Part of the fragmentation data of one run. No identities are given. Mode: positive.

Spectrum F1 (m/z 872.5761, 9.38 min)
m/z 872.5780 (999)
m/z 870.6020 (416)
m/z 870.1037 (345)
m/z 87.0431 (219)
m/z 850.5761 (82)
m/z 710.6617 (73)
m/z 850.0786 (66)
m/z 821.0629 (60)
m/z 117.0919 (54)
m/z 849.5732 (54)
m/z 692.6662 (49)
m/z 81.0309 (46)
m/z 200.1220 (34)
m/z 229.1409 (32)
m/z 711.6689 (32)
m/z 203.1295 (31)
m/z 868.6324 (31)
m/z 287.1805 (27)
m/z 101.0981 (26)
m/z 693.6491 (25)
m/z 583.4015 (24)
m/z 233.1799 (24)
m/z 316.2056 (24)
m/z 258.1684 (24)
m/z 399.2364 (24)
m/z 820.5532 (24)
m/z 175.1307 (22)
m/z 475.2871 (22)

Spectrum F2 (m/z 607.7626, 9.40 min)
m/z 563.3757 (999)
m/z 247.8318 (862)
m/z 117.0917 (831)
m/z 273.1853 (783)
m/z 186.1240 (743)
m/z 267.1799 (652)
m/z 305.8693 (552)
m/z 325.2189 (521)
m/z 99.0802 (515)
m/z 604.4224 (498)
m/z 505.3372 (447)
m/z 409.2735 (424)
m/z 81.0288 (421)
m/z 331.2148 (370)
m/z 215.1513 (353)
m/z 157.1212 (350)
m/z 390.2531 (327)
m/z 101.0985 (324)
m/z 363.9103 (324)
m/z 409.7645 (319)
m/z 447.2971 (313)
m/z 574.8984 (293)
m/z 487.3218 (288)
m/z 248.1657 (273)
m/z 516.3542 (273)
m/z 496.3409 (270)
m/z 255.1543 (259)
m/z 175.1323 (248)

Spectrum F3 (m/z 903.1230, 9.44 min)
m/z 903.1265 (999)
m/z 900.6472 (142)
m/z 900.1462 (138)
m/z 901.1491 (83)
m/z 679.4644 (31)
m/z 795.5438 (29)
m/z 737.4998 (28)
m/z 563.3746 (27)
m/z 621.4183 (26)
m/z 505.3349 (25)
m/z 447.2892 (20)
m/z 853.5872 (17)
m/z 389.2545 (14)
m/z 738.5038 (13)
m/z 117.0899 (13)
m/z 891.6324 (13)
m/z 313.1997 (13)
m/z 99.0801 (12)
m/z 622.4219 (12)
m/z 564.3824 (11)
m/z 796.5486 (11)
m/z 87.0431 (10)
m/z 854.5925 (10)
m/z 680.4616 (10)
m/z 215.1438 (9)
m/z 273.1912 (8)
m/z 302.2104 (7)
m/z 899.6270 (7)

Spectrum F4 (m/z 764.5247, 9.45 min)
m/z 764.5273 (999)
m/z 762.8784 (277)
m/z 762.5430 (178)
m/z 101.0701 (161)
m/z 117.0907 (159)
m/z 99.0815 (84)
m/z 467.3087 (66)
m/z 157.1199 (64)
m/z 761.2180 (62)
m/z 737.5068 (60)
m/z 621.4185 (57)
m/z 679.4584 (57)
m/z 233.1720 (55)
m/z 763.0134 (55)
m/z 761.5639 (54)
m/z 325.2217 (53)
m/z 505.3394 (52)
m/z 186.1282 (49)
m/z 496.3276 (48)
m/z 496.8337 (47)
m/z 380.2449 (47)
m/z 87.0417 (46)
m/z 563.3748 (44)
m/z 344.8969 (43)
m/z 447.2991 (40)
m/z 175.1302 (39)
m/z 438.2867 (39)
m/z 244.1611 (37)

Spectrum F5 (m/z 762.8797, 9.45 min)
m/z 762.8732 (999)
m/z 759.5838 (550)
m/z 737.5040 (487)
m/z 563.3717 (466)
m/z 175.1320 (417)
m/z 101.0697 (412)
m/z 233.1735 (408)
m/z 117.0893 (389)
m/z 409.2676 (382)
m/z 325.2150 (354)
m/z 108.0857 (333)
m/z 679.4576 (333)
m/z 505.3268 (328)
m/z 389.2499 (307)
m/z 467.3058 (298)
m/z 621.4182 (289)
m/z 87.0426 (282)
m/z 759.5120 (279)
m/z 554.3724 (275)
m/z 186.1217 (268)
m/z 351.2274 (268)
m/z 331.2098 (256)
m/z 363.9182 (247)
m/z 438.2902 (242)
m/z 496.3409 (242)
m/z 525.3569 (240)
m/z 612.9216 (219)
m/z 215.1451 (217)

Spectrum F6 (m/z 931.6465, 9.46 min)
m/z 931.6454 (999)
m/z 929.6707 (289)
m/z 929.1697 (224)
m/z 795.5463 (62)
m/z 928.1690 (56)
m/z 737.5011 (55)
m/z 928.6458 (54)
m/z 679.4546 (44)
m/z 233.1763 (37)
m/z 175.1345 (36)
m/z 81.0303 (33)
m/z 505.3300 (32)
m/z 587.5577 (32)
m/z 99.0794 (31)
m/z 621.4232 (30)
m/z 117.0886 (27)
m/z 302.2105 (25)
m/z 902.6241 (25)
m/z 903.1205 (25)
m/z 447.3215 (24)
m/z 157.1232 (24)
m/z 197.1144 (23)
m/z 927.6851 (23)
m/z 445.2705 (23)
m/z 448.2932 (22)
m/z 87.0412 (21)
m/z 880.6158 (21)
m/z 658.4373 (21)

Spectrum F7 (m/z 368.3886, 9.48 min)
m/z 368.3883 (999)
m/z 366.1408 (167)
m/z 88.0752 (11)
m/z 365.1317 (10)
m/z 312.3283 (7)
m/z 102.0906 (7)

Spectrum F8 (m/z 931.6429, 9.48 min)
m/z 931.6427 (999)
m/z 929.6676 (245)
m/z 929.1647 (138)
m/z 928.6627 (64)
m/z 117.0891 (40)
m/z 563.3790 (40)
m/z 927.6671 (39)
m/z 505.3399 (37)
m/z 621.4149 (36)
m/z 795.5363 (35)
m/z 447.2916 (33)
m/z 737.5024 (32)
m/z 175.1339 (29)
m/z 389.2578 (29)
m/z 99.0796 (26)
m/z 679.4537 (25)
m/z 930.1085 (22)
m/z 87.0424 (22)
m/z 561.3577 (19)
m/z 313.2005 (19)
m/z 233.1722 (19)
m/z 101.0944 (18)
m/z 244.1636 (18)
m/z 880.6064 (17)
m/z 880.2612 (16)
m/z 372.2452 (16)
m/z 273.1866 (15)
m/z 429.2831 (15)

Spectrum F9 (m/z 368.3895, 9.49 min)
m/z 368.3890 (999)
m/z 366.1382 (243)
m/z 102.0901 (18)
m/z 366.0914 (16)
m/z 88.0758 (12)
m/z 119.0845 (10)

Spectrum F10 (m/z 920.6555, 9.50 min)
m/z 117.0906 (999)
m/z 175.1342 (679)
m/z 916.6151 (632)
m/z 917.6314 (467)
m/z 244.1648 (449)
m/z 115.0763 (445)
m/z 233.1740 (433)
m/z 273.1844 (424)
m/z 917.1238 (405)
m/z 621.4214 (395)
m/z 157.1213 (333)
m/z 215.1451 (324)
m/z 302.2089 (321)
m/z 505.3375 (305)
m/z 737.5082 (298)
m/z 679.4624 (286)
m/z 291.2156 (283)
m/z 81.0296 (267)
m/z 101.0946 (265)
m/z 563.3768 (263)
m/z 87.0421 (257)
m/z 795.5430 (247)
m/z 447.2942 (232)
m/z 331.2260 (224)
m/z 789.9853 (207)
m/z 389.2549 (194)
m/z 796.5463 (192)
m/z 918.1155 (192)

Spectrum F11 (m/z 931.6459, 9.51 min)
m/z 931.6464 (999)
m/z 929.1675 (217)
m/z 929.6686 (196)
m/z 928.1603 (39)
m/z 928.6557 (34)
m/z 563.3766 (31)
m/z 621.4194 (29)
m/z 737.5043 (25)
m/z 447.2943 (22)
m/z 679.4600 (21)
m/z 505.3327 (20)
m/z 853.5898 (19)
m/z 99.0796 (19)
m/z 117.0904 (17)
m/z 795.5427 (17)
m/z 175.1351 (14)
m/z 389.2537 (13)
m/z 930.0684 (12)
m/z 503.3177 (12)
m/z 927.6873 (12)
m/z 911.6223 (12)
m/z 927.1965 (11)
m/z 115.0742 (11)
m/z 680.4610 (10)
m/z 233.1744 (10)
m/z 371.2399 (9)
m/z 854.5859 (9)
m/z 927.6506 (9)

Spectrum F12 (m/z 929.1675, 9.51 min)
m/z 929.1682 (999)
m/z 737.5014 (327)
m/z 117.0908 (285)
m/z 679.4587 (251)
m/z 505.3315 (233)
m/z 927.1957 (223)
m/z 447.2917 (207)
m/z 621.4208 (189)
m/z 175.1326 (170)
m/z 795.5491 (168)
m/z 796.5477 (141)
m/z 87.0444 (118)
m/z 680.4600 (116)
m/z 186.1241 (116)
m/z 926.6971 (113)
m/z 622.4330 (106)
m/z 389.2528 (100)
m/z 738.5136 (100)
m/z 563.3755 (99)
m/z 911.6312 (99)
m/z 233.1718 (98)
m/z 99.0803 (92)
m/z 853.5933 (85)
m/z 313.1970 (85)
m/z 927.6507 (73)
m/z 115.0763 (68)
m/z 159.1363 (67)
m/z 619.4039 (66)

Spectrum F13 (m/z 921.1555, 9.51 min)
m/z 117.0897 (999)
m/z 175.1339 (932)
m/z 244.1674 (621)
m/z 273.1876 (549)
m/z 917.1234 (539)
m/z 157.1214 (484)
m/z 505.3345 (477)
m/z 737.5026 (466)
m/z 233.1735 (445)
m/z 215.1463 (428)
m/z 302.2050 (425)
m/z 621.4244 (410)
m/z 563.3770 (399)
m/z 115.0742 (384)
m/z 917.6329 (360)
m/z 679.4582 (346)
m/z 447.2941 (343)
m/z 795.5353 (343)
m/z 101.0957 (335)
m/z 389.2558 (311)
m/z 916.6224 (310)
m/z 87.0426 (293)
m/z 331.2276 (269)
m/z 738.5085 (264)
m/z 789.9915 (260)
m/z 157.1033 (256)
m/z 99.0803 (241)
m/z 911.6251 (233)

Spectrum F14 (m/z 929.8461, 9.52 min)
m/z 929.8462 (999)
m/z 928.3422 (170)
m/z 117.1130 (151)
m/z 737.6373 (142)
m/z 563.4850 (136)
m/z 927.3691 (134)
m/z 679.5894 (131)
m/z 621.5369 (127)
m/z 175.1677 (100)
m/z 795.6943 (99)
m/z 926.8653 (97)
m/z 505.4325 (90)
m/z 115.0959 (74)
m/z 680.5925 (70)
m/z 622.5408 (69)
m/z 87.0602 (68)
m/z 99.0976 (68)
m/z 927.8690 (67)
m/z 215.1857 (63)
m/z 447.3763 (62)
m/z 853.7542 (58)
m/z 389.3290 (54)
m/z 233.2208 (51)
m/z 796.6937 (48)
m/z 921.3311 (48)
m/z 911.8054 (45)
m/z 912.7981 (43)
m/z 313.2610 (40)

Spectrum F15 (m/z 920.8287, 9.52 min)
m/z 117.1122 (999)
m/z 916.7968 (945)
m/z 175.1665 (793)
m/z 917.2968 (761)
m/z 302.2674 (735)
m/z 233.2203 (699)
m/z 563.4830 (678)
m/z 244.2132 (604)
m/z 215.1869 (497)
m/z 505.4375 (497)
m/z 917.8053 (489)
m/z 737.6415 (475)
m/z 115.0980 (468)
m/z 99.0984 (442)
m/z 273.2379 (434)
m/z 621.5408 (432)
m/z 679.5899 (425)
m/z 447.3784 (375)
m/z 389.3276 (349)
m/z 101.1150 (340)
m/z 795.6907 (319)
m/z 87.0609 (304)
m/z 157.1519 (296)
m/z 186.1585 (295)
m/z 790.1323 (291)
m/z 622.5374 (282)
m/z 918.3004 (269)
m/z 854.7529 (264)

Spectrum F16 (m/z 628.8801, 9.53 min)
m/z 628.8792 (999)
m/z 625.6254 (93)
m/z 117.1111 (60)
m/z 621.5405 (57)
m/z 626.6234 (48)
m/z 267.2249 (41)
m/z 81.0454 (35)
m/z 447.3764 (34)
m/z 247.8778 (34)
m/z 563.4783 (34)
m/z 505.4402 (33)
m/z 273.2358 (33)
m/z 175.1638 (24)
m/z 215.1836 (24)
m/z 286.9146 (22)
m/z 380.3202 (22)
m/z 233.2200 (22)
m/z 305.9292 (22)
m/z 371.3199 (21)
m/z 248.2103 (21)
m/z 380.8189 (20)
m/z 561.4706 (20)
m/z 306.2771 (19)
m/z 409.3526 (19)
m/z 99.0971 (19)
m/z 603.5254 (18)
m/z 621.8949 (17)

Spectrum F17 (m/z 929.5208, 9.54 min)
m/z 929.5214 (999)
m/z 927.5471 (155)
m/z 679.7158 (133)
m/z 621.6545 (131)
m/z 927.0362 (131)
m/z 737.7842 (131)
m/z 117.1353 (130)
m/z 563.5914 (112)
m/z 505.5272 (98)
m/z 911.9713 (84)
m/z 795.8488 (83)
m/z 796.8479 (76)
m/z 447.4644 (64)
m/z 853.9121 (60)
m/z 389.4010 (59)
m/z 738.7895 (59)
m/z 175.1993 (56)
m/z 99.1169 (49)
m/z 680.7166 (49)
m/z 233.2622 (46)
m/z 564.5995 (45)
m/z 622.6595 (44)
m/z 921.5236 (44)
m/z 912.9671 (43)
m/z 115.1172 (39)
m/z 506.5369 (37)
m/z 81.0627 (37)
m/z 157.1838 (36)

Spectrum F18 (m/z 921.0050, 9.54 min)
m/z 117.1355 (999)
m/z 916.9694 (821)
m/z 917.4694 (794)
m/z 917.9695 (608)
m/z 273.2927 (594)
m/z 505.5262 (580)
m/z 737.7845 (555)
m/z 621.6566 (546)
m/z 175.1985 (539)
m/z 389.4007 (534)
m/z 679.7203 (482)
m/z 447.4672 (478)
m/z 215.2268 (452)
m/z 244.2621 (424)
m/z 563.5928 (421)
m/z 233.2629 (419)
m/z 99.1172 (393)
m/z 795.8504 (387)
m/z 302.3262 (372)
m/z 853.9102 (370)
m/z 87.0765 (342)
m/z 101.1342 (319)
m/z 115.1186 (270)
m/z 159.2009 (263)
m/z 680.7233 (255)
m/z 911.9788 (239)
m/z 678.2339 (231)
m/z 331.3563 (225)

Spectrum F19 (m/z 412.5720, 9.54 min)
m/z 95.1200 (999)
m/z 101.1075 (984)
m/z 410.5016 (941)
m/z 401.8697 (622)
m/z 97.1327 (608)
m/z 410.4548 (594)
m/z 109.1440 (492)
m/z 183.1332 (492)
m/z 156.2008 (478)
m/z 163.2107 (478)
m/z 83.0986 (449)
m/z 262.1120 (449)
m/z 394.4806 (420)
m/z 100.1170 (376)
m/z 175.2160 (376)
m/z 390.1051 (376)
m/z 81.1024 (362)
m/z 123.1251 (362)
m/z 83.1172 (348)
m/z 227.1944 (348)
m/z 121.1507 (333)
m/z 171.0793 (304)
m/z 383.3535 (304)
m/z 396.1018 (304)
m/z 410.3164 (304)
m/z 410.3559 (304)
m/z 393.4648 (290)

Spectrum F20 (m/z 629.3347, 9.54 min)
m/z 629.3361 (999)
m/z 267.2790 (53)
m/z 625.7406 (52)
m/z 447.4624 (49)
m/z 247.9272 (45)
m/z 563.5856 (41)
m/z 438.4547 (40)
m/z 117.1360 (37)
m/z 186.1980 (34)
m/z 621.6580 (32)
m/z 215.2256 (31)
m/z 626.7415 (30)
m/z 233.2645 (29)
m/z 389.3954 (28)
m/z 505.5283 (28)
m/z 81.0604 (28)
m/z 409.4268 (26)
m/z 627.6962 (26)
m/z 627.7337 (25)
m/z 331.3228 (25)
m/z 157.1797 (24)
m/z 429.4428 (24)
m/z 286.9668 (23)
m/z 287.3011 (23)
m/z 626.7051 (22)
m/z 302.3216 (20)
m/z 313.3186 (20)
m/z 468.0010 (20)

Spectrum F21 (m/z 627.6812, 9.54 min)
m/z 625.7371 (999)
m/z 247.9240 (524)
m/z 117.1359 (522)
m/z 621.6595 (519)
m/z 505.5228 (493)
m/z 273.2923 (427)
m/z 175.2008 (397)
m/z 267.2784 (355)
m/z 429.4453 (348)
m/z 438.4554 (326)
m/z 389.3986 (278)
m/z 215.2270 (272)
m/z 467.4824 (254)
m/z 563.5922 (254)
m/z 302.8241 (228)
m/z 186.1971 (226)
m/z 622.6555 (219)
m/z 248.2580 (208)
m/z 317.2933 (208)
m/z 157.1812 (193)
m/z 438.9541 (190)
m/z 344.7006 (188)
m/z 206.2156 (186)
m/z 331.3325 (167)
m/z 306.3286 (166)
m/z 99.1192 (164)
m/z 233.2695 (164)
m/z 371.3820 (164)

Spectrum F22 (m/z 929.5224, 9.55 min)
m/z 929.5220 (999)
m/z 737.7836 (147)
m/z 621.6550 (125)
m/z 795.8444 (122)
m/z 927.0337 (121)
m/z 679.7181 (118)
m/z 927.5443 (105)
m/z 563.5881 (101)
m/z 117.1358 (97)
m/z 505.5293 (92)
m/z 447.4650 (88)
m/z 853.9152 (86)
m/z 175.1993 (76)
m/z 99.1178 (65)
m/z 331.3467 (64)
m/z 738.7845 (56)
m/z 389.4060 (55)
m/z 911.9768 (55)
m/z 680.7203 (53)
m/z 921.5101 (48)
m/z 115.1180 (48)
m/z 622.6609 (43)
m/z 157.1819 (41)
m/z 912.9774 (38)
m/z 854.9054 (37)
m/z 87.0771 (37)
m/z 233.2634 (37)
m/z 796.8539 (36)

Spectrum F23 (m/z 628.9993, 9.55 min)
m/z 629.0000 (999)
m/z 625.7472 (54)
m/z 389.3994 (53)
m/z 447.4652 (50)
m/z 247.9235 (50)
m/z 621.6641 (45)
m/z 215.2278 (44)
m/z 305.9895 (39)
m/z 317.2943 (39)
m/z 505.5279 (38)
m/z 563.5848 (37)
m/z 117.1357 (36)
m/z 626.7416 (33)
m/z 175.1996 (32)
m/z 233.2649 (31)
m/z 351.3632 (30)
m/z 409.4239 (28)
m/z 244.2603 (28)
m/z 115.1185 (26)
m/z 81.0603 (24)
m/z 267.2794 (23)
m/z 302.3188 (22)
m/z 319.3149 (22)
m/z 273.2908 (21)
m/z 331.3493 (21)
m/z 438.4548 (21)
m/z 186.1959 (21)
m/z 306.3266 (20)

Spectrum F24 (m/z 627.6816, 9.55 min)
m/z 625.7352 (999)
m/z 447.4677 (535)
m/z 117.1350 (515)
m/z 273.2919 (393)
m/z 389.4028 (387)
m/z 175.2000 (379)
m/z 186.1948 (364)
m/z 99.1179 (349)
m/z 247.9264 (349)
m/z 267.2789 (343)
m/z 621.6527 (336)
m/z 325.3412 (306)
m/z 627.6849 (305)
m/z 409.4248 (289)
m/z 505.5226 (280)
m/z 563.5869 (276)
m/z 81.0607 (270)
m/z 331.3396 (266)
m/z 215.2251 (255)
m/z 115.1179 (245)
m/z 467.4894 (240)
m/z 564.5954 (226)
m/z 87.0755 (225)
m/z 317.2906 (222)
m/z 622.6716 (219)
m/z 157.1618 (218)
m/z 438.4594 (207)
m/z 496.5215 (207)

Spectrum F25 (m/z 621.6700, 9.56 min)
m/z 619.5999 (999)
m/z 389.4011 (913)
m/z 233.2658 (720)
m/z 563.5887 (665)
m/z 447.4635 (659)
m/z 247.9250 (657)
m/z 117.1353 (599)
m/z 619.6636 (568)
m/z 99.1183 (528)
m/z 175.1995 (513)
m/z 81.0610 (489)
m/z 267.2799 (473)
m/z 505.5249 (471)
m/z 273.2880 (462)
m/z 467.4887 (449)
m/z 619.3114 (418)
m/z 380.3918 (416)
m/z 215.2322 (413)
m/z 409.9297 (398)
m/z 157.1845 (382)
m/z 409.4294 (382)
m/z 244.2639 (373)
m/z 351.3635 (367)
m/z 438.4492 (320)
m/z 371.3805 (307)
m/z 186.1958 (290)
m/z 445.4437 (283)
m/z 487.5159 (283)

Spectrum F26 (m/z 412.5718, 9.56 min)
m/z 410.4960 (999)
m/z 114.1322 (954)
m/z 97.1363 (840)
m/z 259.2017 (840)
m/z 327.8192 (840)
m/z 329.8556 (726)
m/z 369.6667 (704)
m/z 377.4129 (681)
m/z 410.4223 (681)
m/z 187.2211 (636)
m/z 215.2392 (636)
m/z 145.1079 (613)
m/z 371.2965 (613)
m/z 159.0574 (568)
m/z 83.1165 (545)
m/z 203.2302 (545)
m/z 95.1190 (500)
m/z 100.1160 (500)
m/z 191.2431 (500)
m/z 228.2314 (500)
m/z 253.2261 (500)
m/z 163.2033 (477)
m/z 351.3051 (477)
m/z 84.0861 (454)
m/z 109.1355 (454)
m/z 150.1960 (454)
m/z 236.2189 (454)
m/z 243.2635 (431)

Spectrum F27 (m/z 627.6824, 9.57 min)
m/z 625.7388 (999)
m/z 247.9226 (452)
m/z 186.1953 (448)
m/z 117.1347 (367)
m/z 305.9858 (336)
m/z 505.5182 (315)
m/z 563.5876 (307)
m/z 467.4875 (306)
m/z 389.3978 (286)
m/z 215.2285 (282)
m/z 621.6547 (281)
m/z 273.2899 (254)
m/z 99.1183 (243)
m/z 244.2585 (232)
m/z 81.0616 (230)
m/z 317.2902 (223)
m/z 525.5537 (218)
m/z 447.4618 (218)
m/z 157.1637 (210)
m/z 627.6904 (206)
m/z 331.3468 (197)
m/z 267.2782 (196)
m/z 175.2007 (193)
m/z 409.4246 (173)
m/z 286.9724 (167)
m/z 306.3246 (146)
m/z 157.1816 (144)
m/z 233.2639 (142)

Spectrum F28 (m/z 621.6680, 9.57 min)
m/z 117.1339 (999)
m/z 447.4623 (970)
m/z 619.6042 (838)
m/z 186.1939 (703)
m/z 505.5287 (626)
m/z 563.5922 (622)
m/z 389.3959 (563)
m/z 267.2789 (561)
m/z 409.4223 (561)
m/z 99.1172 (440)
m/z 247.9263 (432)
m/z 248.2576 (425)
m/z 467.4890 (403)
m/z 380.3877 (401)
m/z 619.6630 (398)
m/z 438.4556 (367)
m/z 244.2602 (363)
m/z 115.1189 (353)
m/z 496.5190 (342)
m/z 215.2245 (334)
m/z 438.9551 (315)
m/z 619.3130 (300)
m/z 409.9282 (296)
m/z 175.1977 (280)
m/z 467.9864 (275)
m/z 87.0766 (271)
m/z 273.2847 (267)
m/z 555.0888 (267)

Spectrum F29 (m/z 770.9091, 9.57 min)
m/z 590.7748 (999)
m/z 752.8899 (939)
m/z 753.8929 (527)
m/z 572.7543 (346)
m/z 591.7701 (267)
m/z 754.8990 (207)
m/z 560.7526 (170)
m/z 573.7607 (149)
m/z 117.1357 (147)
m/z 592.7741 (134)
m/z 490.5210 (94)
m/z 767.8373 (92)
m/z 561.7573 (79)
m/z 574.7623 (79)
m/z 81.0607 (78)
m/z 770.8998 (77)
m/z 608.7934 (73)
m/z 233.2597 (68)
m/z 767.9057 (68)
m/z 175.1977 (64)
m/z 766.8168 (64)
m/z 87.0754 (57)
m/z 135.1686 (55)
m/z 235.2600 (50)
m/z 485.4685 (49)
m/z 442.4893 (46)
m/z 554.5844 (44)
m/z 588.6340 (44)

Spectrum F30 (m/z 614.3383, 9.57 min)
m/z 117.1350 (999)
m/z 175.1982 (604)
m/z 233.2654 (469)
m/z 137.1588 (428)
m/z 563.5948 (411)
m/z 108.1258 (390)
m/z 447.4642 (387)
m/z 195.8801 (313)
m/z 186.1940 (300)
m/z 87.0757 (291)
m/z 215.2311 (288)
m/z 224.2545 (278)
m/z 99.1177 (277)
m/z 505.5318 (247)
m/z 329.3325 (232)
m/z 115.1189 (214)
m/z 389.4018 (212)
m/z 157.1828 (209)
m/z 612.6439 (196)
m/z 291.3255 (193)
m/z 244.2587 (181)
m/z 611.6248 (166)
m/z 611.7072 (160)
m/z 505.5006 (150)
m/z 101.1329 (145)
m/z 367.4102 (142)
m/z 166.1900 (135)
m/z 197.1894 (133)

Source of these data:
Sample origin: Homo sapiens
Acquired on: maXis
Material: feces
Title: Danone fermentation study
MassIVE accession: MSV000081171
